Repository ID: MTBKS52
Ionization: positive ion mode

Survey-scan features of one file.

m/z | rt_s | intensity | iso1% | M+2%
382.244 | 861 | 2.1e1 | - | -
587.402 | 861 | 1.7e1 | - | -
1193.717 | 861 | 1.6e1 | - | -
574.393 | 861 | 4.7e1 | - | -
409.273 | 861 | 1.7e1 | - | -
632.408 | 862 | 2.2e1 | - | -
140.997 | 862 | 4.3e1 | - | -
631.402 | 862 | 3.2e1 | - | -
650.424 | 862 | 1.9e1 | - | -
184.988 | 863 | 5.8e1 | - | -
142.992 | 863 | 2.2e1 | - | -
243.888 | 864 | 4.6e1 | - | -
141.985 | 864 | 4.5e1 | - | -
110.019 | 865 | 1.5e1 | - | -
542.189 | 866 | 1.8e1 | - | -
483.266 | 866 | 3.8e1 | - | -
113.015 | 866 | 3.6e1 | - | -
422.382 | 866 | 3.2e1 | - | -
115.967 | 867 | 2.6e1 | - | -
284.908 | 867 | 1.9e1 | - | -
468.455 | 867 | 1.5e1 | - | -
482.442 | 867 | 1.5e1 | - | -
111.521 | 868 | 6.0e1 | - | -
270.601 | 868 | 2.9e1 | - | -
617.424 | 868 | 2.7e1 | - | -
139.988 | 868 | 7.8e1 | - | -
617.410 | 868 | 2.8e1 | - | -
433.237 | 868 | 2.0e1 | - | -
639.124 | 869 | 3.2e1 | - | -
526.516 | 869 | 1.6e1 | - | -
467.263 | 870 | 4.1e1 | - | -
506.257 | 870 | 3.8e1 | - | -
987.519 | 870 | 1.6e1 | - | -
352.325 | 870 | 3.3e1 | - | -
537.190 | 870 | 2.6e1 | - | -
145.957 | 870 | 2.6e1 | - | -
687.124 | 870 | 1.8e1 | - | -
186.984 | 871 | 2.2e1 | - | -
271.602 | 871 | 1.9e1 | - | -
640.125 | 871 | 1.5e1 | - | -
367.192 | 872 | 3.8e1 | - | -
542.187 | 872 | 2.8e1 | 57 | -
966.522 | 872 | 2.1e1 | - | -
165.989 | 872 | 1.6e1 | - | -
967.552 | 872 | 1.5e1 | - | -
564.538 | 872 | 1.4e1 | - | -
540.203 | 872 | 4.9e1 | - | -
101.072 | 872 | 2.8e1 | - | -
615.209 | 872 | 1.5e1 | - | -
245.882 | 873 | 2.5e1 | - | -
337.275 | 873 | 2.1e1 | - | -
536.175 | 873 | 1.9e1 | - | -
540.188 | 874 | 6.1e1 | - | -
466.441 | 874 | 1.8e1 | - | -
433.237 | 875 | 2.1e1 | - | -
536.196 | 875 | 1.8e1 | - | -
483.269 | 876 | 5.5e1 | - | -
502.212 | 876 | 1.7e1 | - | -
540.547 | 876 | 1.4e1 | - | -
548.524 | 876 | 1.4e1 | - | -
543.200 | 877 | 3.3e1 | - | -
687.117 | 877 | 1.8e1 | - | -
537.187 | 877 | 2.5e1 | - | -
965.536 | 878 | 5.0e1 | - | -
312.267 | 878 | 3.7e1 | - | -
186.985 | 878 | 2.7e1 | - | -
1021.444 | 878 | 2.4e1 | - | -
531.381 | 878 | 1.8e1 | - | -
182.960 | 879 | 3.6e1 | - | -
967.543 | 879 | 3.2e1 | 69 | -
243.888 | 879 | 5.3e1 | - | -
302.977 | 879 | 5.2e1 | - | -
965.519 | 879 | 4.6e1 | - | -
1023.459 | 879 | 2.7e1 | - | -
304.975 | 879 | 2.3e1 | - | -
641.117 | 880 | 2.1e1 | - | -
141.986 | 880 | 4.4e1 | - | -
1022.454 | 880 | 1.9e1 | - | -
506.474 | 880 | 1.4e1 | - | -
588.743 | 881 | 2.3e1 | - | -
578.194 | 881 | 2.2e1 | - | -
737.368 | 881 | 7.9e1 | 63 | -
724.365 | 881 | 3.1e1 | - | -
781.287 | 881 | 1.8e1 | - | -
987.546 | 881 | 1.7e1 | - | -
642.110 | 881 | 1.7e1 | - | -
454.412 | 881 | 1.7e1 | - | -
696.330 | 881 | 1.5e1 | - | -
683.371 | 882 | 4.5e1 | - | -
668.340 | 882 | 4.1e1 | - | -
726.470 | 882 | 7.1e1 | - | -
617.418 | 882 | 5.2e1 | - | -
383.193 | 882 | 2.6e1 | - | -
588.242 | 882 | 2.2e1 | - | -
966.538 | 882 | 1.7e1 | - | -
604.584 | 882 | 1.7e1 | - | -
520.492 | 882 | 1.5e1 | - | -
528.343 | 883 | 1.8e1 | - | -
594.583 | 883 | 1.6e1 | - | -
338.345 | 883 | 1.5e1 | - | -
548.509 | 883 | 1.5e1 | - | -
542.191 | 883 | 4.2e1 | - | -
967.528 | 884 | 4.6e1 | - | -
113.015 | 884 | 3.6e1 | - | -
727.476 | 884 | 3.2e1 | - | -
639.130 | 884 | 3.0e1 | - | -
142.993 | 884 | 2.5e1 | - | -
687.135 | 884 | 2.2e1 | - | -
600.424 | 885 | 3.7e1 | - | -
101.071 | 885 | 3.1e1 | - | -
608.603 | 885 | 2.1e1 | - | -
165.989 | 885 | 1.9e1 | - | -
271.596 | 885 | 1.6e1 | - | -
967.547 | 885 | 3.9e1 | - | -
354.340 | 885 | 2.3e1 | - | -
545.395 | 885 | 1.8e1 | - | -
536.515 | 885 | 1.7e1 | - | -
449.262 | 886 | 7.4e1 | - | -
291.612 | 886 | 2.9e1 | - | -
580.577 | 886 | 2.2e1 | - | -
685.140 | 886 | 2.0e1 | - | -
550.538 | 886 | 1.8e1 | - | -
689.123 | 886 | 1.5e1 | - | -
596.627 | 886 | 1.4e1 | - | -
1025.455 | 887 | 2.0e1 | - | -
580.195 | 887 | 2.0e1 | - | -
540.194 | 887 | 4.5e1 | - | -
112.517 | 887 | 3.7e1 | - | -
284.914 | 887 | 3.1e1 | - | -
433.238 | 887 | 2.6e1 | - | -
113.017 | 887 | 2.6e1 | - | -
223.993 | 887 | 2.3e1 | - | -
608.618 | 887 | 1.9e1 | - | -
534.505 | 888 | 2.4e1 | - | -
639.114 | 888 | 2.1e1 | - | -
550.526 | 888 | 1.8e1 | - | -
648.640 | 888 | 1.8e1 | - | -
673.420 | 888 | 1.6e1 | - | -
545.188 | 888 | 1.6e1 | - | -
485.282 | 888 | 6.6e1 | 37 | -
506.258 | 888 | 3.4e1 | - | -
186.982 | 888 | 3.0e1 | - | -
544.210 | 888 | 1.9e1 | - | -
1023.468 | 889 | 2.4e1 | - | -
566.562 | 889 | 1.9e1 | - | -
548.513 | 889 | 2.3e1 | - | -
743.428 | 889 | 2.1e1 | - | -
165.989 | 889 | 1.8e1 | - | -
689.131 | 889 | 1.7e1 | - | -
624.642 | 889 | 1.7e1 | - | -
380.340 | 889 | 1.7e1 | - | -
239.236 | 889 | 1.7e1 | - | -
868.555 | 890 | 4.3e1 | - | -
691.466 | 890 | 1.5e1 | - | -
454.230 | 890 | 4.6e1 | 64 | -
113.015 | 890 | 3.6e1 | - | -
726.457 | 890 | 2.8e1 | - | -
690.495 | 890 | 1.7e1 | - | -
620.613 | 891 | 2.2e1 | - | -
967.559 | 891 | 2.3e1 | - | -
644.606 | 891 | 2.2e1 | - | -
520.484 | 891 | 2.1e1 | - | -
562.523 | 891 | 1.8e1 | - | -
114.018 | 891 | 1.6e1 | - | -
588.541 | 891 | 1.5e1 | - | -
595.596 | 891 | 1.4e1 | - | -
538.523 | 892 | 1.9e1 | - | -
641.130 | 892 | 2.8e1 | - | -
466.437 | 893 | 1.5e1 | - | -
508.489 | 893 | 2.4e1 | - | -
522.490 | 893 | 2.4e1 | - | -
624.633 | 893 | 1.8e1 | - | -
601.429 | 894 | 2.5e1 | - | -
142.987 | 894 | 1.5e1 | - | -
594.589 | 894 | 1.8e1 | - | -
485.286 | 895 | 7.7e1 | - | -
599.405 | 895 | 4.2e1 | - | -
606.594 | 895 | 2.3e1 | - | -
604.588 | 895 | 2.0e1 | - | -
138.976 | 895 | 1.5e1 | - | -
165.992 | 896 | 3.4e1 | - | -
633.409 | 896 | 2.5e1 | - | -
552.557 | 896 | 2.3e1 | - | -
286.905 | 896 | 2.0e1 | - | -
616.407 | 896 | 1.7e1 | - | -
545.190 | 896 | 1.5e1 | - | -
508.272 | 897 | 5.1e1 | 28 | -
969.569 | 897 | 4.1e1 | - | -
1026.484 | 897 | 1.4e1 | - | -
552.540 | 897 | 2.5e1 | - | -
496.493 | 897 | 2.2e1 | - | -
239.237 | 897 | 2.1e1 | - | -
576.562 | 897 | 1.9e1 | - | -
554.559 | 898 | 2.5e1 | - | -
291.614 | 898 | 2.5e1 | - | -
540.548 | 898 | 2.3e1 | - | -
457.346 | 898 | 2.2e1 | - | -
1025.476 | 898 | 2.1e1 | - | -
593.585 | 898 | 1.7e1 | - | -
648.641 | 898 | 1.5e1 | - | -
